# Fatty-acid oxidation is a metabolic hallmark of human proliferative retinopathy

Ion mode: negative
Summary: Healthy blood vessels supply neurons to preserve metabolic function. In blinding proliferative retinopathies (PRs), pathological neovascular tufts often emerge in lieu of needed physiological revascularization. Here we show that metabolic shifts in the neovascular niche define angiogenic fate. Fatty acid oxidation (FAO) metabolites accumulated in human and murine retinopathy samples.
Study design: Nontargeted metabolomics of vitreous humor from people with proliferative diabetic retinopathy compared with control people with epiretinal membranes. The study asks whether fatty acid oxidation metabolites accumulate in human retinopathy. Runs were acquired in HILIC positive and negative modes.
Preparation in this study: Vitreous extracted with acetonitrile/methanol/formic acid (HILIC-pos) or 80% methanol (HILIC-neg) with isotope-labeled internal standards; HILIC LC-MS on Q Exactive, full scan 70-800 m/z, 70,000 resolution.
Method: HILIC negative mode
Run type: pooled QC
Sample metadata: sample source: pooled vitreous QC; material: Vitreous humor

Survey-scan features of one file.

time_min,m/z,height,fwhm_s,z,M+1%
4.25,551.032,1.1e6,12,1,22
4.25,359.032,3.3e5,12,-,-
4.25,441.035,2.0e5,7,-,-
4.25,515.299,1.6e5,2,-,-
4.25,715.042,1.4e5,2,-,-
4.26,291.007,6.9e5,13,-,-
4.26,277.028,5.7e5,18,-,-
4.26,574.995,1.5e5,6,-,-
4.26,409.278,1.4e5,2,-,-
4.26,83.011,1.4e5,2,-,-
4.26,373.011,4.4e5,13,-,-
4.27,580.387,1.5e5,2,-,-
4.27,135.030,1.5e6,1,-,-
4.27,225.024,2.1e5,12,-,-
4.27,428.023,2.1e5,2,-,-
4.27,317.021,2.0e5,3,-,-
4.27,389.031,1.8e5,6,-,-
4.27,331.000,1.7e5,3,-,-
4.28,303.005,2.2e5,18,-,-
4.28,149.046,1.2e6,5,-,-
4.28,425.292,9.2e5,30,-,-
4.28,455.014,2.2e5,6,-,-
4.28,492.991,2.1e5,8,-,-
4.28,128.005,2.0e5,22,-,-
4.28,211.059,1.4e5,14,-,-
4.29,499.328,5.7e5,18,-,-
4.29,526.347,4.5e5,23,-,-
4.29,486.316,4.2e5,30,-,-
4.29,482.302,3.3e5,12,-,-
4.29,385.008,1.9e5,5,-,-
4.29,328.985,1.7e5,4,-,-
4.29,643.365,1.6e5,5,-,-
4.29,619.348,1.4e5,1,-,-
4.29,231.048,1.3e5,5,-,-
4.29,617.349,2.8e5,13,-,-
4.29,195.025,2.5e5,9,-,-
4.29,439.307,2.4e5,22,1,18
4.30,105.019,8.0e5,2,-,-
4.30,599.381,2.8e5,13,-,-
4.30,214.082,2.6e5,4,-,-
4.30,535.328,2.0e5,13,-,-
4.30,197.076,1.6e5,4,-,-
4.30,261.127,1.5e5,3,-,-
4.30,533.310,1.4e5,2,-,-
4.30,140.993,1.5e5,7,-,-
4.30,220.065,1.4e5,2,-,-
4.30,729.361,1.4e5,5,-,-
4.31,525.344,1.4e6,26,-,-
4.31,209.004,6.0e5,17,-,-
4.31,132.030,3.5e5,4,-,-
4.31,410.988,2.5e5,14,-,-
4.31,209.073,1.5e5,4,-,-
4.31,235.018,1.5e5,2,-,-
4.31,427.019,1.1e6,16,-,-
4.31,494.302,9.1e5,32,-,-
4.31,581.370,3.2e5,2,-,-
4.31,140.963,2.7e5,20,-,-
4.31,509.313,2.2e5,6,-,-
4.31,438.276,2.0e5,2,-,-
4.31,278.076,1.8e5,2,-,-
4.31,528.354,1.6e5,9,-,-
4.31,613.399,1.3e5,1,-,-
4.32,105.019,1.2e6,1,-,-
4.32,568.387,1.7e5,13,-,-
4.32,500.331,1.4e5,7,-,-
4.32,119.035,6.0e5,5,-,-
4.32,119.995,2.3e5,4,-,-
4.33,485.313,1.7e6,30,-,-
4.33,257.046,8.3e5,31,-,-
4.33,431.281,2.4e5,14,-,-
4.33,553.338,2.3e5,11,-,-
4.33,283.029,1.7e5,2,-,-
4.33,552.358,1.3e5,2,-,-
4.33,119.017,8.3e5,12,-,-
4.33,408.284,7.4e5,30,-,-
4.33,192.070,6.2e5,31,-,-
4.33,187.023,3.5e5,5,-,-
4.33,469.289,2.3e5,12,-,-
4.34,105.019,1.6e6,2,-,-
4.34,365.223,6.1e5,30,-,-
4.34,141.006,4.3e5,2,-,-
4.34,201.038,2.3e5,4,-,-
4.34,383.234,2.1e5,10,-,-
4.34,143.991,2.1e5,8,-,-
4.34,510.296,1.6e5,3,-,-
4.34,506.302,1.6e5,3,-,-
4.34,555.375,1.3e5,3,-,-
4.34,635.360,3.4e5,15,-,-
4.34,317.021,2.3e5,3,-,-
4.34,321.197,2.0e5,12,-,-
4.35,212.086,3.7e5,24,-,-
4.35,492.286,3.2e5,30,1,18
4.35,141.030,2.4e5,4,-,-
4.35,567.356,1.5e5,2,-,-
4.35,423.276,1.4e5,2,-,-
4.36,116.973,8.3e5,6,-,-
4.36,235.112,3.1e5,30,-,-
4.36,495.304,2.9e5,15,-,-
4.36,448.260,1.5e5,4,-,-
4.36,142.012,1.4e5,2,-,-
4.36,339.050,1.3e5,1,-,-
4.36,191.056,7.8e5,4,-,-
4.36,289.073,1.6e5,8,-,-
4.36,513.307,1.4e5,3,-,-
4.36,248.997,1.4e5,2,-,-
4.37,489.323,1.7e5,4,-,-
4.37,382.202,1.5e5,1,-,-
4.37,245.028,1.3e5,4,-,-
4.37,103.004,8.1e5,5,-,-
4.37,103.040,2.4e5,3,-,-
4.37,147.030,2.2e5,5,-,-
4.37,496.281,1.7e5,2,-,-
4.37,543.354,1.3e5,3,-,-
4.37,88.040,1.3e5,4,-,-
4.38,449.292,1.0e6,30,-,-
4.38,463.307,7.1e5,29,-,-
4.38,481.318,4.2e5,26,-,-
4.38,174.059,3.4e5,31,-,-
4.38,286.105,3.0e5,4,-,-
4.38,508.317,2.9e5,21,-,-
4.38,278.154,2.6e5,25,-,-
4.38,450.323,2.6e5,27,-,-
4.38,365.241,1.4e5,4,-,-
4.38,141.002,1.4e5,3,-,-
4.38,643.365,1.3e5,2,-,-
4.38,414.255,3.1e5,13,-,-
4.38,420.265,2.5e5,11,-,-
4.38,249.977,1.3e5,2,-,-
4.39,163.025,1.5e6,5,1,7
4.39,129.019,1.5e6,6,-,-
4.39,174.041,5.9e5,6,-,-
4.39,515.300,2.0e5,4,-,-
4.39,382.249,1.4e5,3,-,-
4.39,141.028,2.9e5,20,-,-
4.39,140.993,1.4e5,2,-,-
4.39,177.040,1.1e6,14,-,-
4.39,85.029,1.9e5,6,-,-
4.40,464.310,1.6e5,1,-,-
4.40,673.377,1.5e5,4,-,-
4.40,498.315,1.4e5,1,-,-
4.40,661.376,1.3e5,2,-,-
4.40,538.346,2.5e5,22,-,-
4.40,453.287,1.7e5,4,-,-
4.41,551.359,3.8e5,12,-,-
4.41,527.323,2.2e5,9,-,-
4.41,209.074,1.7e5,5,-,-
4.41,114.020,1.3e5,2,-,-
4.41,447.276,1.9e5,2,-,-
4.42,135.024,2.0e5,1,-,-
4.43,149.046,4.5e5,5,-,-
4.43,212.065,3.2e5,23,-,-
4.43,283.265,2.3e5,2,-,-
4.43,179.056,1.5e6,7,1,9
4.43,539.323,1.6e5,2,-,-
4.43,231.049,1.4e5,2,-,-
4.43,178.087,1.4e5,2,-,-
4.44,137.034,5.1e5,4,-,-
4.45,94.981,1.2e6,9,-,-
4.45,157.012,1.2e6,6,-,-
4.45,75.009,1.0e6,5,-,-
4.45,71.014,2.3e5,4,-,-
4.45,141.012,1.6e6,22,-,-
4.45,299.036,4.3e5,4,-,-
4.45,220.008,1.5e5,4,-,-
4.46,203.018,3.9e5,4,-,-
4.46,117.019,2.4e5,5,-,-
4.46,239.015,2.3e5,4,-,-
4.46,381.039,2.0e5,3,-,-
4.46,593.332,1.4e5,2,-,-
4.46,179.038,1.3e5,3,-,-
4.46,293.049,2.7e5,3,-,-
4.46,263.107,1.9e5,17,-,-
4.47,112.986,1.8e5,3,-,-
4.48,131.083,6.4e5,2,-,-
4.49,169.012,1.8e5,3,-,-
4.50,175.051,2.4e5,3,-,-
4.50,426.294,1.8e5,5,-,-
4.50,555.375,1.5e5,4,-,-
4.50,364.239,7.4e5,30,-,-
4.50,435.276,4.7e5,29,-,-
4.50,513.328,1.7e5,4,-,-
4.50,424.260,1.5e5,4,-,-
4.50,477.323,1.5e5,7,-,-
4.51,321.197,2.0e5,14,-,-
4.51,468.286,8.2e5,32,-,-
4.51,181.051,2.3e5,5,-,-
4.51,464.310,1.4e5,3,-,-
4.51,496.281,1.3e5,2,-,-
4.52,194.053,4.5e5,32,-,-
4.52,691.388,2.3e5,14,1,46
4.52,418.249,1.7e5,5,-,-
4.52,597.413,1.3e5,5,-,-
4.52,94.981,1.2e6,2,-,-
4.52,108.996,7.4e5,11,-,-
4.52,554.372,4.6e5,29,-,-
4.52,299.006,3.7e5,34,-,-
4.52,155.046,3.0e5,5,-,-
4.52,365.242,1.6e5,2,-,-
4.52,195.025,1.5e5,8,-,-
4.52,436.279,1.3e5,2,-,-
